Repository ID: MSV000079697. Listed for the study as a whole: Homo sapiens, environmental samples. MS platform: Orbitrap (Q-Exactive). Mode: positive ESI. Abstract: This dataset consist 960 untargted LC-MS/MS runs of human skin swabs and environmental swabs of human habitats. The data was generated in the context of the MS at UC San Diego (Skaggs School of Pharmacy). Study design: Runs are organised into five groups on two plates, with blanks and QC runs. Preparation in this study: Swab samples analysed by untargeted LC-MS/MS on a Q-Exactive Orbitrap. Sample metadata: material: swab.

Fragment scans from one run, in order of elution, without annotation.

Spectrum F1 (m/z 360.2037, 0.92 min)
- 81.0713;27
- 84.0819;37
- 85.0658;30
- 102.0918;500
- 123.1183;118
- 128.1078;25
- 184.1704;24
- 203.0578;90
- 220.0811;163
- 260.1126;654
- 261.1161;140
- 348.1863;22
- 360.2012;999

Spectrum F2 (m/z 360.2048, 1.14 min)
- 102.0917;999
- 123.1182;135
- 260.1169;33
- 360.2028;357

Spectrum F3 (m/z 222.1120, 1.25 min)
- 113.9643;143
- 119.0494;350
- 141.9589;322
- 155.9747;999
- 156.9825;484
- 159.9712;211
- 163.0410;213
- 165.0565;290
- 171.1274;257
- 174.9954;251
- 177.9587;780
- 178.1249;267
- 200.9722;986
- 222.1158;843

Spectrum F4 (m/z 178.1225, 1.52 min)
- 88.0230;22
- 91.0559;119
- 98.9854;13
- 119.0511;404
- 120.0545;46
- 121.0667;18
- 147.0465;26
- 155.9770;44
- 156.9768;19
- 172.9550;26
- 174.9878;109
- 178.1256;999

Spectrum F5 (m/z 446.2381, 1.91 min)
- 81.0711;96
- 84.0818;73
- 99.0454;71
- 102.0926;65
- 123.1185;419
- 143.0452;47
- 145.0518;256
- 189.0777;180
- 202.1073;999
- 203.1127;98
- 214.8140;51
- 246.1336;917
- 317.6683;50
- 446.2383;973

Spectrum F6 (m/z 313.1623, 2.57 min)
- 102.0928;74
- 111.0452;49
- 123.0433;79
- 129.0562;73
- 133.0648;999
- 149.0596;161
- 151.0390;246
- 151.0774;30
- 165.0930;59
- 168.1407;59
- 181.0832;195
- 183.0654;87
- 313.1618;329

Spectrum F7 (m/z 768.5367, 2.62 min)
- 84.0821;106
- 102.0917;999
- 123.1179;57
- 184.1694;190
- 202.1107;119
- 385.2711;206
- 467.3560;125
- 671.0704;30
- 768.5352;852

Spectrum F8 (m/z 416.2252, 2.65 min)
- 81.0711;92
- 84.0817;48
- 89.0609;41
- 103.0769;107
- 123.1186;244
- 133.1026;123
- 140.0696;34
- 140.1449;162
- 159.0676;129
- 191.1450;56
- 202.1105;134
- 209.1560;40
- 216.1260;120
- 416.2268;999

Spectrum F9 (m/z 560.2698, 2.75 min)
- 81.0712;115
- 84.0821;113
- 99.0449;92
- 102.0929;164
- 123.1185;367
- 140.0693;56
- 145.0495;423
- 159.0653;230
- 202.1095;56
- 216.1228;999
- 217.1262;185
- 346.1487;425
- 347.1555;70
- 560.2679;538

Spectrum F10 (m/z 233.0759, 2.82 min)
- 84.9607;62
- 88.0228;56
- 99.9885;262
- 113.9653;41
- 117.9976;203
- 118.0872;52
- 136.0095;45
- 188.9703;42
- 189.0453;41
- 206.9816;125
- 211.9446;49
- 229.9298;33
- 229.9967;40
- 233.0759;999

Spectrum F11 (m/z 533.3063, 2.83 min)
- 84.0822;59
- 102.0917;999
- 103.0963;81
- 123.1185;119
- 140.0697;58
- 533.3071;530

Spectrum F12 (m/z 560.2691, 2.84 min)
- 81.0712;36
- 84.0820;56
- 99.0454;36
- 102.0929;224
- 123.1186;180
- 132.0116;32
- 145.0495;247
- 159.0674;152
- 202.1072;999
- 203.1142;133
- 228.1255;33
- 338.1634;32
- 360.1713;148
- 560.2690;330

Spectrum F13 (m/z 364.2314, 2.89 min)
- 81.0711;600
- 95.0866;425
- 97.0661;672
- 101.0613;595
- 102.0924;723
- 113.0610;999
- 123.0814;453
- 123.1190;546
- 128.0725;436
- 143.0963;481
- 202.1098;893
- 227.8227;447
- 347.1859;508
- 361.7021;506

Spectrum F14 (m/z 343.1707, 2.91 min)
- 115.0404;56
- 123.0435;137
- 123.1179;60
- 137.0613;319
- 143.0954;47
- 155.0711;47
- 163.0774;184
- 181.0520;999
- 181.0854;45
- 182.0552;55
- 202.1098;101
- 255.1196;219
- 325.0941;52
- 343.1722;255

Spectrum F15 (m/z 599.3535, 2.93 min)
- 81.0711;42
- 84.0820;60
- 102.0917;999
- 103.0960;33
- 123.1184;104
- 138.1289;45
- 140.0693;31
- 184.1712;42
- 202.1107;41
- 216.1243;81
- 298.1650;413
- 299.1708;58
- 481.3360;33
- 599.3527;459

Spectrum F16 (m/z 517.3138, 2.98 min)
- 81.0712;39
- 84.0819;44
- 102.0918;999
- 103.0960;40
- 123.1186;187
- 140.0698;31
- 200.1662;35
- 302.1999;62
- 409.8529;30
- 486.4815;36
- 517.3116;508

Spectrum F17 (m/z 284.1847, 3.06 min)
- 81.0712;300
- 86.0613;221
- 89.0608;91
- 107.0867;75
- 113.0607;84
- 123.1170;999
- 185.1252;210
- 191.1066;91
- 202.1071;469
- 217.0835;230
- 238.1069;175
- 239.1524;80
- 240.2359;87
- 261.0462;255

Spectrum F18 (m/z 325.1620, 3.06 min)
- 83.0502;65
- 99.0452;94
- 123.0430;101
- 123.0824;84
- 133.0872;105
- 137.0603;74
- 166.8121;74
- 181.0869;337
- 183.0656;276
- 183.1049;63
- 193.0835;999
- 251.1290;66
- 261.0479;65
- 308.8933;77

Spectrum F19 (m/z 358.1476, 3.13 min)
- 83.0869;241
- 101.0612;160
- 102.0930;199
- 115.0403;58
- 123.1181;63
- 139.0732;202
- 155.0336;999
- 179.1041;504
- 180.1098;53
- 311.1136;60
- 311.1461;839
- 312.1557;178
- 313.1281;96
- 358.1469;857

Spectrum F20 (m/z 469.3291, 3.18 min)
- 81.0710;48
- 84.0821;44
- 102.0918;999
- 123.1186;121
- 140.0695;48
- 168.1409;135
- 469.3286;440

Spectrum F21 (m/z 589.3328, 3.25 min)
- 84.0820;79
- 107.9268;51
- 111.0761;52
- 123.1099;66
- 123.1184;294
- 145.0502;165
- 202.1105;999
- 203.1132;77
- 245.1902;61
- 324.1034;61
- 354.3614;57
- 389.2355;267
- 394.7703;57
- 589.3336;680

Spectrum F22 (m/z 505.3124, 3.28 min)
- 84.0820;72
- 102.0917;999
- 103.0961;65
- 123.1183;110
- 128.1083;31
- 200.1673;37
- 505.3114;522

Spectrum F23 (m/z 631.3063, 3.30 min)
- 81.0710;46
- 84.0818;42
- 99.0450;38
- 102.0923;71
- 107.0863;34
- 123.1169;314
- 125.0977;143
- 202.1106;176
- 203.0552;166
- 260.1125;999
- 261.1167;146
- 326.2007;84
- 373.1965;180
- 631.3052;406

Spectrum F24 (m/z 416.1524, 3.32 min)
- 202.1095;42
- 213.0368;999
- 214.0428;124
- 369.1519;215
- 416.1514;399

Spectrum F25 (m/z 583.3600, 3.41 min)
- 84.0820;67
- 99.0454;65
- 102.0929;289
- 123.1170;629
- 140.0702;67
- 145.0508;98
- 159.0663;193
- 168.1398;73
- 202.1105;563
- 216.1228;999
- 298.2040;64
- 369.2391;642
- 370.2467;125
- 583.3593;979

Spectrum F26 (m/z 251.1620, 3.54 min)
- 95.0870;36
- 107.0865;33
- 121.1021;34
- 123.0817;39
- 123.1180;43
- 133.0663;46
- 133.9709;36
- 135.0816;41
- 135.1184;32
- 155.9760;32
- 165.0907;59
- 197.1191;38
- 217.1270;31
- 251.1617;999

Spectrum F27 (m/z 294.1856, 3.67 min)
- 81.0711;115
- 90.9771;999
- 102.0928;259
- 123.0429;85
- 123.1182;244
- 145.0506;78
- 158.9659;346
- 193.1410;72
- 202.1096;240
- 205.0358;208
- 249.0279;282
- 272.0437;387
- 291.1152;80
- 294.1847;84

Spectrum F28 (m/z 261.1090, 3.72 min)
- 81.0711;33
- 90.9773;272
- 118.0877;41
- 133.0665;190
- 149.0249;145
- 195.0407;101
- 196.0204;119
- 204.1401;41
- 209.9983;58
- 239.0531;34
- 240.0113;52
- 257.0641;144
- 258.0211;37
- 261.1085;999

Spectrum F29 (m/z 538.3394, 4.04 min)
- 81.0708;32
- 123.1169;239
- 195.1403;88
- 298.2067;113
- 338.2318;999
- 339.2350;218
- 364.2517;72
- 538.3378;507

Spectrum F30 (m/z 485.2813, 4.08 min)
- 81.0710;167
- 84.0821;57
- 90.9776;57
- 102.0928;290
- 123.1104;75
- 123.1170;372
- 140.0697;78
- 140.1452;67
- 143.0962;69
- 202.1105;65
- 316.1809;189
- 438.2910;183
- 439.2932;91
- 485.2838;999

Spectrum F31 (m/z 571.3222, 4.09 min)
- 81.0712;50
- 84.0822;43
- 102.0928;41
- 123.1169;182
- 145.0493;154
- 162.0779;35
- 202.1072;999
- 203.1106;109
- 228.1257;44
- 371.2219;32
- 571.3195;308

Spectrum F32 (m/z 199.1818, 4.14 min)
- 88.9689;149
- 100.0760;357
- 114.9717;216
- 125.0027;206
- 125.9626;147
- 128.9508;999
- 135.9452;371
- 146.9612;852
- 153.9559;299
- 155.9765;104
- 158.0051;97
- 158.9612;403
- 176.9744;174
- 199.1808;428

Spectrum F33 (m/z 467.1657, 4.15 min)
- 106.0007;43
- 123.0431;67
- 140.0695;53
- 181.0855;69
- 190.2263;54
- 299.7979;49
- 390.0266;54
- 451.1798;301
- 452.1891;87
- 467.1662;999

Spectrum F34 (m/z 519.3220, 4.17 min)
- 100.0291;67
- 100.0770;86
- 102.0928;142
- 123.1178;138
- 124.1133;87
- 136.0541;612
- 138.0512;75
- 202.1090;124
- 419.2345;219
- 421.2328;94
- 432.9311;65
- 519.3209;999

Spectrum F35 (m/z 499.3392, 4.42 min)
- 81.0714;58
- 84.0822;61
- 90.0927;77
- 90.9777;48
- 123.1185;292
- 130.1227;999
- 131.1272;34
- 140.0684;148
- 499.3379;418

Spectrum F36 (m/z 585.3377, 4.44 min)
- 81.0709;88
- 84.0819;51
- 99.0452;50
- 102.0927;161
- 123.1185;275
- 140.0681;659
- 159.0671;151
- 202.1092;83
- 216.1230;999
- 217.1301;161
- 242.1399;46
- 324.2215;46
- 371.2245;169
- 585.3414;415

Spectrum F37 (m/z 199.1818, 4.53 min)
- 88.9698;133
- 95.0869;92
- 100.0772;342
- 114.9720;147
- 125.0027;153
- 125.9610;137
- 128.9508;999
- 135.9453;345
- 146.9613;741
- 153.9559;317
- 158.9613;418
- 176.9719;201
- 177.9590;89
- 199.1806;553

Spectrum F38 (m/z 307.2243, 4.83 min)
- 81.0711;77
- 90.9776;152
- 109.1025;135
- 119.0874;118
- 135.1171;101
- 207.8184;92
- 245.0717;175
- 249.1820;999
- 250.1895;111
- 291.1981;108

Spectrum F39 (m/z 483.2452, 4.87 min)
- 81.0713;57
- 107.0866;46
- 119.0858;999
- 123.1186;47
- 135.0727;43
- 135.0823;232
- 138.0929;246
- 153.9167;50
- 185.1565;39
- 215.0421;50
- 303.0416;48
- 385.2406;51

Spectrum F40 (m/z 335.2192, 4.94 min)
- 81.0708;510
- 90.9777;458
- 95.0865;770
- 109.1025;999
- 123.0438;471
- 123.1186;609
- 136.0540;544
- 149.0723;854
- 213.1146;519
- 319.2290;590

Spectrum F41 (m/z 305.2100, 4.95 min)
- 81.0712;149
- 90.9781;321
- 95.0868;193
- 107.0869;55
- 109.1025;77
- 119.0867;59
- 123.1181;79
- 149.0608;65
- 149.1348;65
- 243.2137;52
- 259.2077;90
- 287.1996;306
- 288.2067;60
- 305.2100;999

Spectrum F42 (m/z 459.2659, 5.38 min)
- 89.0609;40
- 107.0871;51
- 119.0874;533
- 123.1177;36
- 135.0825;118
- 291.0483;36
- 291.0779;581
- 292.0872;97
- 347.1473;472
- 348.1441;123
- 403.2029;999
- 404.2061;345
- 459.2680;135

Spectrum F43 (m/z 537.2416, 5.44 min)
- 81.0711;49
- 123.1168;104
- 136.0539;51
- 199.0212;999
- 200.0280;67
- 321.1305;929
- 322.1340;180
- 368.1310;742
- 369.1351;141
- 443.2403;201
- 444.2516;66
- 490.2408;396
- 491.2438;140
- 537.2416;765

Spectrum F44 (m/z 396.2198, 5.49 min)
- 121.0649;59
- 189.0055;57
- 309.1514;142
- 327.1615;126
- 328.1704;52
- 333.1505;64
- 335.1666;364
- 336.1761;96
- 337.1820;999
- 338.1852;296
- 353.1765;73
- 355.1926;799
- 356.1959;233
- 373.1890;105

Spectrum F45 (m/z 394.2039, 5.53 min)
- 87.0446;143
- 89.0611;83
- 309.1565;70
- 327.1613;71
- 335.1733;76
- 337.1821;263
- 351.1616;141
- 353.1838;327
- 354.1872;80
- 355.1931;247
- 369.1720;63
- 371.1877;999
- 372.1904;266
- 373.1925;67

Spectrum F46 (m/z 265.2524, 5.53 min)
- 81.0705;639
- 83.0861;703
- 93.0705;306
- 95.0860;999
- 97.1016;726
- 98.9846;560
- 107.0859;308
- 109.1015;623
- 111.1170;338
- 121.1013;458
- 123.1170;374
- 135.1169;519
- 225.1273;350
- 247.2420;639

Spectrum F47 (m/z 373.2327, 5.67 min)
- 90.9771;674
- 327.2267;999
- 328.2299;212
- 329.2422;37
- 373.2331;228

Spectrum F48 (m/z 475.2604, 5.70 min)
- 271.0558;50
- 289.0320;49
- 289.0622;974
- 290.0653;169
- 307.0727;225
- 308.0811;46
- 345.1247;734
- 346.1281;200
- 363.1350;469
- 364.1388;93
- 401.1874;407
- 402.1908;118
- 419.1978;999
- 420.2013;296

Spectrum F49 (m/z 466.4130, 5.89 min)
- 83.0866;41
- 85.0776;98
- 85.1028;164
- 89.0613;999
- 90.0642;36
- 97.1030;34
- 109.1024;48
- 133.0879;760
- 151.0983;47
- 177.1150;151
- 239.1490;438
- 240.1553;39
- 449.3838;227
- 450.3932;70

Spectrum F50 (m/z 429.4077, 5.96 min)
- 83.0868;71
- 95.0869;62
- 97.1024;49
- 109.1022;60
- 111.1177;61
- 121.1028;64
- 133.0660;85
- 160.9491;303
- 171.0158;55
- 303.3080;71
- 321.3181;78
- 338.3416;999
- 339.3451;329
- 340.3517;56

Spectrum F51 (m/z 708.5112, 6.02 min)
- 327.0833;84
- 383.1413;272
- 384.1448;100
- 439.2026;529
- 440.2071;161
- 495.2650;999
- 496.2685;443
- 551.3271;471
- 552.3317;225
- 607.3893;483
- 608.3939;289
- 663.4514;436
- 664.4568;198
- 665.4703;77

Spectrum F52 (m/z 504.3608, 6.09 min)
- 235.0557;337
- 291.0827;109
- 291.1190;484
- 292.1228;150
- 347.1428;148
- 347.1769;999
- 348.1802;366
- 403.2061;141
- 403.2467;436
- 404.2040;55
- 404.2517;189
- 459.3079;273
- 460.3169;63
- 504.3629;56

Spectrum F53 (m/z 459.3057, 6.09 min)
- 119.0857;368
- 135.0822;69
- 192.9213;98
- 235.0556;438
- 291.0828;179
- 291.1191;591
- 292.1216;95
- 347.1417;141
- 347.1766;999
- 348.1804;282
- 355.2131;103
- 403.2079;218
- 403.2524;169
- 404.2125;62

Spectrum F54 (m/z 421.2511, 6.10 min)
- 174.9900;92
- 177.0058;64
- 189.0085;107
- 335.1656;175
- 337.1822;216
- 339.1971;128
- 353.1846;81
- 355.1927;252
- 357.2085;999
- 358.2117;259
- 359.2092;185
- 375.2185;505
- 376.2228;126
- 377.2201;120

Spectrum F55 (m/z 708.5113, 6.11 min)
- 327.0771;90
- 383.1401;254
- 384.1432;87
- 439.2030;550
- 440.2059;191
- 495.2655;999
- 496.2686;420
- 497.2715;69
- 551.3282;478
- 552.3314;240
- 607.3906;525
- 608.3936;298
- 663.4529;436
- 664.4565;303

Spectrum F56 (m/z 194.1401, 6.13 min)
- 85.0766;468
- 97.0764;404
- 110.0716;661
- 111.0920;806
- 112.0873;999
- 113.9639;506
- 136.0869;824
- 138.1025;349
- 149.0820;533
- 151.0997;399
- 152.1203;325
- 153.1133;684
- 177.1135;523
- 194.1429;874

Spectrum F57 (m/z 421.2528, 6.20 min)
- 85.1023;44
- 174.9914;51
- 177.0071;52
- 189.0086;140
- 335.1725;233
- 337.1821;173
- 339.2032;136
- 355.1923;205
- 357.2080;999
- 358.2113;313
- 359.2089;251
- 375.2180;509
- 376.2295;124
- 377.2226;169

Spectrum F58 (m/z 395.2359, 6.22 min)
- 158.9967;53
- 173.0123;80
- 174.9921;119
- 189.0083;196
- 303.2319;59
- 309.1538;68
- 331.1852;297
- 348.1961;56
- 349.1951;236
- 349.2410;284
- 350.1951;53
- 367.2032;70
- 372.1971;53
- 395.2408;999

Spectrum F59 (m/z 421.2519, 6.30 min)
- 85.1024;107
- 149.0252;261
- 173.0120;108
- 174.9913;131
- 189.0078;115
- 335.1729;358
- 337.1867;257
- 355.1998;345
- 357.2077;999
- 358.2190;267
- 359.2159;286
- 375.2255;584
- 376.2252;192
- 377.2259;101

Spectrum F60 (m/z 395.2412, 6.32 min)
- 81.0713;84
- 85.0772;69
- 95.0870;84
- 97.1025;74
- 173.0121;89
- 174.9920;82
- 189.0074;76
- 303.2316;131
- 331.1839;194
- 349.1935;183
- 349.2411;432
- 350.2419;151
- 354.3779;101
- 395.2407;999

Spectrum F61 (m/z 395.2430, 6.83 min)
- 93.8699;33
- 95.0872;45
- 112.0883;63
- 116.9724;42
- 170.9972;34
- 173.0138;51
- 177.0079;33
- 189.0076;130
- 303.2327;51
- 331.1801;109
- 349.1941;175
- 349.2405;321
- 350.2409;66
- 395.2411;999

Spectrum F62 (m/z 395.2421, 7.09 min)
- 85.0772;39
- 110.0723;44
- 173.0126;38
- 174.9917;119
- 177.0068;41
- 189.0080;146
- 243.8536;32
- 303.2326;65
- 331.1828;127
- 349.1949;137
- 349.2408;362
- 350.2443;142
- 351.1902;38
- 395.2405;999

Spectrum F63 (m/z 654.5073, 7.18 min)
- 177.1297;80
- 191.1081;81
- 233.1914;331
- 295.1733;188
- 349.2204;96
- 451.2896;69
- 529.2684;62
- 563.4162;103
- 581.4293;69
- 619.4717;999
- 620.4752;459
- 637.4898;88
- 649.2321;64

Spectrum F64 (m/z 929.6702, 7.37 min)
- 75.9079;20
- 253.2147;21
- 312.8813;28
- 929.6718;999

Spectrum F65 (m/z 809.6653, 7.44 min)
- 81.0711;146
- 83.0866;57
- 95.0868;162
- 97.1022;42
- 109.1024;125
- 111.0819;36
- 121.1020;67
- 122.8482;36
- 537.4981;210
- 538.5018;46
- 551.5085;78
- 555.4467;72
- 557.7467;36
- 809.6605;999

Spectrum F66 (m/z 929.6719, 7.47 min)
- 88.8785;16
- 131.0352;36
- 149.9859;18
- 373.9163;19
- 726.8861;20
- 929.6719;999

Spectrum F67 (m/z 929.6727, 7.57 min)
- 115.8910;16
- 119.9846;17
- 129.0856;15
- 131.0353;33
- 151.0542;17
- 157.1223;18
- 266.8929;18
- 580.2702;23
- 788.4858;24
- 929.6716;999

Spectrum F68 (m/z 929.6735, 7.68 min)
- 244.8432;16
- 377.9380;18
- 619.4010;19
- 674.9597;22
- 929.6713;999

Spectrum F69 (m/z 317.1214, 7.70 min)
- 76.0520;14
- 77.0204;18
- 80.9485;253
- 82.9454;130
- 90.9779;95
- 109.0783;16
- 110.0723;20
- 111.0808;16
- 111.0928;28
- 112.0882;29
- 238.7939;18
- 276.9969;17
- 317.1205;999

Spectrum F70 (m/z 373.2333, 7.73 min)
- 80.9492;145
- 90.9772;806
- 315.1939;45
- 327.1925;48
- 327.2270;999
- 328.2303;261
- 373.2367;284

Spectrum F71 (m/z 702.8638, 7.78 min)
- 80.9485;32
- 90.9771;394
- 158.9640;475
- 216.9228;31
- 226.9513;999
- 227.9547;38
- 294.9384;82
- 362.9258;191
- 430.9136;68

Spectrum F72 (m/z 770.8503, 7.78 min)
- 80.9484;52
- 90.9771;425
- 158.9640;444
- 216.9228;63
- 226.9197;33
- 226.9302;44
- 226.9513;999
- 227.9582;31
- 294.9438;75
- 296.8705;38
- 362.9258;212
- 430.9120;109

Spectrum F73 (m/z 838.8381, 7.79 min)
- 80.9488;73
- 90.9771;472
- 158.9640;408
- 216.9253;151
- 226.9514;999
- 294.9436;47
- 296.8703;125
- 306.8358;31
- 306.8984;56
- 362.9266;203
- 430.9214;156
- 432.8464;36

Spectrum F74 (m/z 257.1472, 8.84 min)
- 140.0681;999
- 141.0733;64
- 215.9036;36
- 217.9621;68
- 234.9553;115
- 253.8832;67
- 257.1510;116
